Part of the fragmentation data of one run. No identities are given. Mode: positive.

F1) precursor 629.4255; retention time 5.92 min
629.423 = 999
627.881 = 88
627.375 = 197
627.324 = 54
626.874 = 269
626.376 = 368
399.257 = 39
335.224 = 38
333.208 = 29
324.261 = 34
323.260 = 97
279.233 = 35
133.085 = 59
127.075 = 27

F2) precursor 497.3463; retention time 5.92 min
497.345 = 999
495.314 = 90
494.796 = 59
494.295 = 139
477.348 = 15
477.315 = 21
323.255 = 22
309.257 = 15
307.261 = 36
245.141 = 15
213.137 = 16
184.072 = 116
133.089 = 30
101.059 = 15

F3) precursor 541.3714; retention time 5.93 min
541.371 = 999
539.812 = 51
539.326 = 202
538.823 = 128
538.324 = 140
357.229 = 20
324.255 = 26
307.266 = 57
227.129 = 24
211.093 = 17
177.110 = 24
133.085 = 31
125.095 = 16
123.077 = 22

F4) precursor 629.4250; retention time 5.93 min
629.422 = 999
627.875 = 153
627.386 = 248
626.873 = 356
626.373 = 543
625.889 = 44
611.381 = 92
323.261 = 67
307.269 = 44
215.126 = 40
177.115 = 42
177.083 = 32
133.084 = 65
89.059 = 42

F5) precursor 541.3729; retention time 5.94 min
541.371 = 999
539.820 = 44
539.320 = 166
538.822 = 100
538.324 = 179
527.312 = 21
371.242 = 22
357.222 = 20
351.215 = 38
323.259 = 21
227.130 = 28
133.087 = 30
93.070 = 22
81.072 = 21

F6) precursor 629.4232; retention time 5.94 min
629.421 = 999
627.875 = 150
627.377 = 424
627.321 = 44
626.875 = 424
626.376 = 457
625.883 = 42
613.386 = 44
611.405 = 63
323.253 = 42
259.159 = 46
153.130 = 40
125.098 = 40
89.060 = 65

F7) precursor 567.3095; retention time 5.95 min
567.314 = 999
565.332 = 211
564.351 = 66
564.319 = 88
432.214 = 40
423.202 = 38
331.181 = 47
323.256 = 42
307.261 = 61
257.187 = 44
233.230 = 47
210.113 = 39
169.124 = 44
105.072 = 46

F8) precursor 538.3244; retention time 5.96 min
538.325 = 999
536.333 = 149
536.292 = 214
535.828 = 117
535.311 = 220
521.310 = 113
323.258 = 422
307.263 = 180
229.137 = 115
227.203 = 214
227.128 = 134
204.090 = 112
177.116 = 182
133.088 = 132

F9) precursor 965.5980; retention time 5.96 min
965.601 = 999
963.586 = 67
963.517 = 78
963.041 = 34
962.649 = 51
962.555 = 37
961.597 = 45
961.555 = 74
741.421 = 36
577.306 = 34
502.415 = 33
323.251 = 37
189.111 = 36
147.104 = 35

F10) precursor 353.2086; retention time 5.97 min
353.211 = 999
351.276 = 70
351.214 = 293
351.164 = 70
341.932 = 89
337.204 = 81
336.299 = 91
335.293 = 81
331.303 = 121
308.054 = 78
297.188 = 94
297.143 = 81
121.106 = 142
97.101 = 67

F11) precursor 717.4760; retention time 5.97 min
717.475 = 999
715.432 = 246
715.400 = 189
714.928 = 146
714.421 = 200
713.468 = 75
679.437 = 42
677.427 = 47
649.432 = 44
538.292 = 41
308.266 = 44
261.134 = 61
227.132 = 50
215.115 = 42

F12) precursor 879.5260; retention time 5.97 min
879.531 = 778
878.019 = 34
877.552 = 999
877.027 = 41
876.569 = 65
876.500 = 66
875.992 = 62
875.482 = 66
859.509 = 40
239.167 = 35
227.128 = 51
215.128 = 54
163.115 = 34
145.100 = 53

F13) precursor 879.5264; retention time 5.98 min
879.529 = 900
877.550 = 999
877.045 = 38
876.586 = 43
876.519 = 108
875.514 = 73
875.475 = 65
581.314 = 41
550.353 = 38
301.158 = 41
293.203 = 41
283.147 = 49
170.050 = 39
89.062 = 56

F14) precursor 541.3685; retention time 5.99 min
541.372 = 999
539.818 = 98
539.409 = 19
539.322 = 232
538.818 = 72
538.327 = 89
357.221 = 22
323.257 = 26
307.265 = 48
243.128 = 24
227.201 = 73
213.109 = 35
133.083 = 29
121.100 = 21

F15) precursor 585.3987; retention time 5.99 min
585.398 = 999
583.860 = 59
583.343 = 121
582.857 = 82
582.355 = 114
438.767 = 19
355.223 = 18
307.266 = 49
228.206 = 18
227.200 = 54
199.136 = 19
133.085 = 36
89.061 = 36
81.072 = 17

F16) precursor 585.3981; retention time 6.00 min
585.396 = 999
583.851 = 44
583.354 = 120
582.849 = 113
582.352 = 130
582.295 = 20
581.871 = 17
547.412 = 13
323.256 = 17
307.264 = 58
227.201 = 18
215.126 = 18
133.089 = 15
89.060 = 24

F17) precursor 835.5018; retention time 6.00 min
835.501 = 999
833.522 = 562
832.965 = 45
832.512 = 82
831.928 = 35
831.503 = 70
565.289 = 34
497.317 = 57
469.339 = 36
323.259 = 40
227.197 = 52
215.131 = 51
155.071 = 37
133.088 = 43

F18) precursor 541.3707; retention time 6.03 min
541.369 = 999
539.826 = 11
539.535 = 9
539.355 = 121
538.820 = 24
538.321 = 76
519.318 = 11
307.264 = 25
245.142 = 8
227.199 = 40
210.119 = 16
177.118 = 9
117.088 = 14
89.062 = 12

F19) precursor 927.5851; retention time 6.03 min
927.585 = 999
926.036 = 38
925.622 = 75
925.570 = 54
924.558 = 97
924.502 = 37
923.567 = 159
923.510 = 50
908.567 = 33
728.428 = 32
727.403 = 38
227.200 = 50
223.160 = 29
215.130 = 32

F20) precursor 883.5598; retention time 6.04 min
883.560 = 999
881.592 = 46
881.537 = 64
881.478 = 20
881.032 = 20
880.524 = 50
880.459 = 26
879.547 = 50
572.372 = 17
259.167 = 19
228.202 = 16
227.128 = 21
184.070 = 25
181.128 = 20

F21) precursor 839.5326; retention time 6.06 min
839.535 = 999
837.984 = 24
837.521 = 26
837.469 = 21
837.005 = 15
836.519 = 37
836.438 = 19
835.508 = 41
437.188 = 13
227.199 = 31
207.138 = 15
184.072 = 14
133.083 = 18
89.061 = 16

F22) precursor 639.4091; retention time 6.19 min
639.409 = 999
637.398 = 33
637.366 = 24
636.368 = 19
613.349 = 14
554.305 = 14
553.306 = 36
307.266 = 29
275.201 = 17
271.153 = 14
184.075 = 27
183.137 = 20
173.132 = 15
171.064 = 19

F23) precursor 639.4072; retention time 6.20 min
639.409 = 999
637.459 = 26
637.409 = 31
636.914 = 14
553.297 = 61
453.342 = 15
308.265 = 16
307.264 = 19
287.151 = 13
215.129 = 16
184.075 = 19
137.131 = 13
133.086 = 26
89.062 = 29

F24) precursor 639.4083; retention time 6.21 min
639.409 = 999
637.899 = 9
637.387 = 26
636.458 = 10
636.414 = 15
553.292 = 15
308.272 = 9
307.262 = 31
287.142 = 9
215.123 = 12
189.118 = 9
184.071 = 13
175.111 = 9
125.098 = 9

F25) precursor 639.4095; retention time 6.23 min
639.409 = 999
637.391 = 28
637.355 = 15
636.365 = 18
553.296 = 29
461.366 = 15
453.334 = 11
401.221 = 14
215.125 = 17
200.104 = 11
177.113 = 16
137.139 = 11
134.090 = 10
133.085 = 14

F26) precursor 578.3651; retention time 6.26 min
578.363 = 999
576.862 = 30
576.415 = 113
576.382 = 97
576.323 = 33
575.864 = 34
575.821 = 32
575.411 = 209
575.354 = 111
567.374 = 29
323.259 = 45
177.110 = 68
133.086 = 116
89.061 = 64

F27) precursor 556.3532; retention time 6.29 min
556.351 = 999
554.339 = 69
553.860 = 62
553.339 = 133
545.872 = 29
545.365 = 28
371.225 = 45
276.153 = 32
221.133 = 49
177.112 = 80
166.091 = 42
133.084 = 125
117.093 = 39
89.059 = 71

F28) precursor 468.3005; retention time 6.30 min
468.298 = 999
466.297 = 39
465.790 = 93
465.290 = 89
457.311 = 18
373.213 = 18
276.157 = 17
221.138 = 34
199.126 = 23
177.113 = 99
155.099 = 46
133.085 = 102
113.131 = 15
89.060 = 108

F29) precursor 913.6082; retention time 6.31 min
913.607 = 999
911.584 = 13
911.503 = 6
910.650 = 20
910.543 = 7
909.656 = 23
909.576 = 12
556.346 = 6
465.292 = 5
89.061 = 8

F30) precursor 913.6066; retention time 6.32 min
913.606 = 999
911.619 = 10
911.524 = 6
911.479 = 5
911.245 = 5
910.659 = 12
910.565 = 7
909.653 = 23
909.561 = 5
133.085 = 9

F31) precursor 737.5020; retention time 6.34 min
737.502 = 999
735.433 = 9

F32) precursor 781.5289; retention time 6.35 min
781.528 = 999
777.577 = 12

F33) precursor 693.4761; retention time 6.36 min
693.476 = 999
690.524 = 5

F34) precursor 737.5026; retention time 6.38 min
737.502 = 999
734.441 = 6

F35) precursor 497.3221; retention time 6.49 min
497.320 = 999
495.315 = 61
494.822 = 81
494.309 = 80
481.264 = 21
257.254 = 39
221.139 = 29
213.217 = 20
177.114 = 90
133.087 = 108
124.081 = 26
117.089 = 25
89.061 = 146
85.102 = 36

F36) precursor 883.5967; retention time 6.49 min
883.596 = 999
881.945 = 8
881.601 = 18
881.527 = 16
880.650 = 12
879.933 = 8
879.635 = 23
879.550 = 15
879.493 = 20
472.315 = 7
215.130 = 8
213.110 = 9
199.131 = 9
184.074 = 7

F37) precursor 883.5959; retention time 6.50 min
883.596 = 999
881.995 = 7
881.619 = 11
881.539 = 15
881.491 = 9
881.039 = 7
880.648 = 12
880.586 = 19
880.516 = 8
879.645 = 27
863.546 = 7
251.132 = 7
227.124 = 8
215.126 = 9

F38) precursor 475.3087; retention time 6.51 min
475.306 = 982
473.346 = 999
472.806 = 80
472.302 = 51
373.212 = 21
340.216 = 22
325.274 = 67
221.140 = 31
177.112 = 60
149.132 = 22
133.087 = 112
89.060 = 137
87.048 = 21

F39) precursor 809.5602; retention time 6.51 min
809.561 = 999
807.543 = 53
807.463 = 26
806.993 = 14
806.531 = 67
806.410 = 9
805.617 = 26
805.527 = 99
751.526 = 9
285.025 = 8
246.106 = 10
199.126 = 9
133.087 = 16
85.100 = 8

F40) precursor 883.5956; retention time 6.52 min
883.597 = 999
881.578 = 11
881.512 = 15
880.711 = 7
880.638 = 11
880.036 = 8
879.640 = 20
879.562 = 13
864.560 = 8
620.932 = 7
437.354 = 6
287.704 = 9
165.076 = 6
89.059 = 13

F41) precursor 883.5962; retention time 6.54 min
883.596 = 999
881.565 = 12
880.651 = 10
880.553 = 9
880.500 = 9
879.818 = 6
879.647 = 14
879.560 = 14
879.481 = 7
291.196 = 8
279.236 = 8
177.115 = 9
133.084 = 7
89.061 = 12

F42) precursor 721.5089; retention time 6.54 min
721.508 = 999
719.487 = 61
719.437 = 91
718.963 = 12
718.478 = 125
717.956 = 13
717.483 = 59
705.415 = 15
620.315 = 8
355.214 = 8
221.145 = 10
198.997 = 8
184.074 = 24
139.083 = 9

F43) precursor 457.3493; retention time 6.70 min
457.350 = 999
455.344 = 36
455.238 = 9
439.357 = 13
307.271 = 8
261.132 = 9
229.160 = 12
183.076 = 8
177.117 = 15
159.115 = 13
154.088 = 9
133.084 = 27
99.120 = 9
89.060 = 40

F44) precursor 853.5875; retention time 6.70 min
853.585 = 999
851.992 = 7
851.789 = 6
851.569 = 13
851.523 = 19
850.640 = 13
850.593 = 9
850.534 = 8
849.641 = 9
849.528 = 19
501.307 = 6
341.307 = 10
245.130 = 8
89.060 = 6

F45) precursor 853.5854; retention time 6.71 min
853.586 = 999
851.562 = 16
850.633 = 12
850.515 = 6
849.621 = 10
849.583 = 11
849.541 = 18
679.428 = 5
463.294 = 5
277.219 = 6
199.137 = 6

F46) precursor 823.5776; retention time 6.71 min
823.574 = 999
821.558 = 13
821.486 = 6
820.521 = 15
820.020 = 66
819.612 = 11
819.520 = 35
805.508 = 6
501.309 = 7
479.305 = 7
340.224 = 7
247.110 = 6
199.131 = 9
169.120 = 6

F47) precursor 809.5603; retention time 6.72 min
809.560 = 999
807.512 = 18
806.612 = 6
806.508 = 9
806.018 = 9
805.615 = 11
805.523 = 11
649.413 = 6
475.317 = 7
309.278 = 7
282.166 = 6
207.055 = 5
133.086 = 8
89.056 = 8

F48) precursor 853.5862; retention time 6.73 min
853.586 = 999
851.570 = 15
851.514 = 12
850.656 = 8
850.515 = 11
849.632 = 14
849.526 = 9
507.186 = 6
321.181 = 7
293.211 = 5
171.104 = 7
133.085 = 8

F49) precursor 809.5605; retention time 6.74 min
809.560 = 999
807.491 = 14
806.610 = 10
805.606 = 11
805.523 = 11
805.464 = 6
623.305 = 5
215.130 = 8
133.092 = 8

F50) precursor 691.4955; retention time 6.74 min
691.496 = 999
689.458 = 31
689.391 = 15
688.951 = 43
688.440 = 109
687.943 = 135
687.437 = 32
259.154 = 14
227.127 = 9
221.136 = 19
215.132 = 10
177.110 = 20
133.087 = 21
89.057 = 19

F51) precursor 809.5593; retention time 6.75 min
809.560 = 999
807.513 = 15
807.470 = 11
806.994 = 6
806.609 = 13
806.014 = 8
805.605 = 14
805.479 = 7
476.288 = 6
307.266 = 7
215.126 = 5

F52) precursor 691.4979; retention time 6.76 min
691.497 = 999
689.437 = 35
688.942 = 46
688.524 = 14
688.446 = 171
687.944 = 209
687.446 = 41
327.198 = 8
307.265 = 6
177.115 = 16
155.098 = 12
133.085 = 24
117.091 = 7
89.059 = 17

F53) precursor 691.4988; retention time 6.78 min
691.497 = 999
689.438 = 25
688.939 = 29
688.445 = 89
687.941 = 173
687.440 = 26
665.424 = 6
471.350 = 7
283.266 = 7
227.236 = 7
177.111 = 15
133.086 = 8
111.118 = 6
89.061 = 13

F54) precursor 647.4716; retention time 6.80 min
647.470 = 999
645.426 = 29
644.919 = 57
644.533 = 10
644.421 = 130
643.915 = 182
643.418 = 14
457.370 = 11
283.262 = 15
184.071 = 14
155.100 = 12
147.120 = 11
133.087 = 30
89.060 = 27

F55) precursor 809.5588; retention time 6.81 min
809.560 = 999
807.536 = 8
806.624 = 8
805.608 = 11
805.515 = 6

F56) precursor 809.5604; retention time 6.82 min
809.560 = 999
807.548 = 9
807.507 = 5
806.600 = 5
805.597 = 8
805.503 = 10

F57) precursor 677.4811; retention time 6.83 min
677.481 = 999
675.460 = 14
675.414 = 7
674.429 = 7
673.927 = 10
271.263 = 6
184.074 = 8
133.085 = 12
90.066 = 5

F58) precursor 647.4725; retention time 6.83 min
647.471 = 999
645.475 = 12
645.429 = 16
644.920 = 42
644.518 = 11
644.414 = 145
643.917 = 189
643.410 = 21
283.262 = 23
281.255 = 7
184.073 = 12
177.110 = 16
133.087 = 32
89.060 = 16

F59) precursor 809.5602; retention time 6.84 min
809.560 = 999
807.537 = 13
806.621 = 10
806.023 = 8
805.604 = 15
805.513 = 10

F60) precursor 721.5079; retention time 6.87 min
721.508 = 999
719.483 = 11
719.445 = 6
718.487 = 6
717.968 = 7
309.276 = 5
184.073 = 8
89.061 = 5

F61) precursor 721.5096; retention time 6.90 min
721.507 = 999
719.489 = 9
719.401 = 7
718.476 = 5
309.280 = 7
184.075 = 8
133.086 = 5

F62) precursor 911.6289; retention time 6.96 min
911.628 = 999
909.603 = 20
908.665 = 12
908.603 = 32
908.052 = 5
907.679 = 30
907.594 = 63

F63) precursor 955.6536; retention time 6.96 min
955.654 = 999
953.638 = 25
952.713 = 11
952.621 = 48
951.688 = 19
951.620 = 95
951.548 = 8
641.385 = 6

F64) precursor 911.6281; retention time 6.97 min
911.628 = 999
909.598 = 15
908.678 = 11
908.590 = 34
907.678 = 36
907.596 = 56

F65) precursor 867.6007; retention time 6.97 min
867.602 = 999
865.582 = 16
864.575 = 34
863.659 = 13
863.573 = 34
309.276 = 6
283.264 = 10

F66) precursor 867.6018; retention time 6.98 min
867.602 = 999
865.572 = 19
864.650 = 11
864.576 = 34
863.653 = 17
863.570 = 45

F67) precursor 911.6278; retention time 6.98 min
911.628 = 999
909.612 = 17
908.681 = 7
908.602 = 44
907.669 = 19
907.599 = 60

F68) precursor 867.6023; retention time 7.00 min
867.602 = 999
865.574 = 12
864.648 = 11
864.573 = 36
863.648 = 17
863.571 = 41

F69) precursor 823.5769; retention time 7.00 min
823.575 = 999
821.552 = 17
820.626 = 8
820.549 = 33
819.649 = 6
819.540 = 25
215.129 = 5
89.059 = 7

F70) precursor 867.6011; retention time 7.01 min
867.601 = 999
865.578 = 15
864.654 = 12
864.576 = 37
863.650 = 20
863.567 = 54

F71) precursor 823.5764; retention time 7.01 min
823.575 = 999
821.549 = 12
820.620 = 9
820.545 = 23
819.613 = 16
819.545 = 27
283.270 = 6

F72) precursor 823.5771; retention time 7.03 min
823.575 = 999
821.554 = 21
820.629 = 9
820.547 = 32
819.606 = 9
819.550 = 42

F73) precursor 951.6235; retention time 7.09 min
951.622 = 999
949.499 = 5
948.688 = 8
947.664 = 19
889.639 = 8
669.366 = 13
669.343 = 11
310.283 = 10
309.283 = 14
133.087 = 12
125.091 = 5
89.058 = 6

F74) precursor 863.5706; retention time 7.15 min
863.571 = 999
861.610 = 6
861.520 = 8
860.631 = 8
860.543 = 8
859.624 = 11
801.595 = 9
581.316 = 17
315.286 = 6
310.277 = 6
309.278 = 10
183.208 = 7
177.114 = 7
133.087 = 10

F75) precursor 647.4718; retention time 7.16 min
647.470 = 999
645.455 = 15
644.447 = 20
643.452 = 6
89.060 = 9

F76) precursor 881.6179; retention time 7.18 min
881.615 = 999
880.065 = 9
879.540 = 26
878.661 = 13
878.561 = 36
878.043 = 7
877.668 = 18
877.544 = 36
877.481 = 8
823.579 = 6
819.541 = 8
309.279 = 52
307.268 = 6
133.084 = 15

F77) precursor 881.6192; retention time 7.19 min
881.617 = 999
879.556 = 19
879.495 = 6
878.666 = 11
878.547 = 29
877.661 = 8
877.546 = 30
823.573 = 9
819.545 = 7
310.285 = 10
309.280 = 19
283.255 = 5
89.059 = 8

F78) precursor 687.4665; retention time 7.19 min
687.465 = 999
685.456 = 20
685.385 = 28
684.920 = 44
684.410 = 44
405.217 = 15
403.210 = 13
309.280 = 13
283.265 = 17
221.138 = 18
199.095 = 14
177.113 = 31
99.118 = 22
89.058 = 17

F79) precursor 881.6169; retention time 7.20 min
881.617 = 999
879.591 = 30
879.537 = 11
878.623 = 11
878.550 = 17
877.668 = 15
877.545 = 17
877.498 = 9
823.583 = 6
819.544 = 11
310.280 = 9
309.279 = 20
133.085 = 6
89.062 = 8

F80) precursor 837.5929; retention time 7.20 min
837.592 = 999
835.989 = 8
835.530 = 25
834.642 = 8
834.535 = 26
834.471 = 11
834.033 = 7
833.534 = 26
833.454 = 15
775.527 = 8
309.279 = 42
289.180 = 6
283.266 = 10
81.070 = 7

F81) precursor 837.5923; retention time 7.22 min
837.590 = 999
835.568 = 23
835.518 = 18
834.651 = 6
834.526 = 23
834.015 = 8
833.639 = 8
833.528 = 27
833.457 = 9
310.279 = 5
309.272 = 13
283.271 = 5
187.135 = 6
89.060 = 7

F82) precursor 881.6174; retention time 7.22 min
881.618 = 999
879.564 = 16
879.506 = 7
878.666 = 5
878.549 = 16
878.022 = 5
877.665 = 12
877.542 = 18
877.485 = 12
309.278 = 21
283.260 = 5
227.193 = 6

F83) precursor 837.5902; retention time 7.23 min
837.591 = 999
835.552 = 15
835.535 = 14
834.524 = 18
834.468 = 8
833.643 = 18
833.557 = 8
833.497 = 9
833.456 = 8
283.261 = 8
215.121 = 6
184.073 = 11

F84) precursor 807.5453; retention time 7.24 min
807.545 = 999
805.511 = 15
805.003 = 12
804.518 = 29
803.579 = 13
803.507 = 10
551.308 = 14
309.275 = 9
283.263 = 15
184.073 = 15

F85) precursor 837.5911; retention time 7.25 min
837.591 = 999
835.668 = 5
835.530 = 19
834.533 = 14
834.472 = 9
834.214 = 5
833.643 = 10
833.529 = 15
309.278 = 17
283.268 = 8
89.062 = 5

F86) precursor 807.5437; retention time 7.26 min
807.545 = 999
806.016 = 11
805.521 = 14
805.019 = 22
804.596 = 6
804.517 = 31
803.595 = 10
803.510 = 6
551.311 = 7
309.284 = 7
284.267 = 8
283.264 = 19
184.072 = 16

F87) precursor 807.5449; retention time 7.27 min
807.546 = 999
806.015 = 8
805.625 = 5
805.518 = 26
805.011 = 30
804.514 = 50
803.595 = 8
803.518 = 7
803.480 = 6
551.305 = 14
309.281 = 10
284.270 = 7
283.264 = 10
184.072 = 16

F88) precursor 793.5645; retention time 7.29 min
793.565 = 999
791.550 = 16
791.485 = 17
790.937 = 5
790.625 = 9
790.504 = 14
789.613 = 12
789.503 = 9
789.440 = 6
309.279 = 5
283.263 = 7
259.159 = 6
215.126 = 14

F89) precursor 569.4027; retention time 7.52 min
569.880 = 9
569.403 = 999

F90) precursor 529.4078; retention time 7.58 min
529.408 = 999
527.385 = 118
527.311 = 6
526.863 = 8
526.380 = 287
526.251 = 6
525.376 = 13
509.376 = 6
311.284 = 10
309.278 = 10
133.088 = 13
85.104 = 6

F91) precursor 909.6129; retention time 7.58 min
909.612 = 999
908.062 = 10
907.588 = 25
906.578 = 11
905.657 = 9
905.598 = 10
626.345 = 7
625.334 = 11
625.299 = 8
523.362 = 8
437.323 = 7
311.293 = 19
309.281 = 7
89.061 = 8
